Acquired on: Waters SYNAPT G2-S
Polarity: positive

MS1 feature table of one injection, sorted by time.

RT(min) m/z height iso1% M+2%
6.00 336.126 5.7e2 - -
6.00 120.011 5.5e2 - -
6.00 243.144 5.1e2 - -
6.00 192.122 4.8e2 - -
6.00 231.143 4.0e2 - -
6.02 382.050 1.5e3 - -
6.02 323.110 1.3e3 - -
6.02 159.028 1.1e3 - -
6.02 307.137 8.1e2 - -
6.02 144.044 8.0e2 - -
6.02 735.101 6.4e2 - -
6.02 757.083 5.6e2 - -
6.02 180.112 4.0e2 - -
6.03 159.076 8.7e2 - -
6.03 114.055 4.8e2 - -
6.03 147.092 4.7e2 - -
6.03 113.070 4.2e2 - -
6.05 197.052 9.9e2 - -
6.05 292.085 8.0e2 - -
6.05 152.032 6.5e2 - -
6.05 836.231 4.8e2 - -
6.05 164.093 4.2e2 - -
6.05 149.071 4.2e2 - -
6.05 306.306 3.6e2 - -
6.07 299.109 6.0e2 - -
6.07 245.150 5.3e2 - -
6.07 280.165 5.1e2 30 -
6.07 230.247 4.0e2 - -
6.07 182.190 3.4e2 - -
6.08 155.042 1.6e3 - -
6.08 256.166 6.4e2 - -
6.08 144.113 4.8e2 - -
6.08 385.145 4.1e2 - -
6.08 177.024 3.5e2 - -
6.08 216.124 3.4e2 - -
6.08 192.998 3.4e2 - -
6.10 309.143 1.5e3 - -
6.10 686.199 1.5e3 - -
6.10 311.036 1.3e3 - -
6.10 290.148 1.2e3 - -
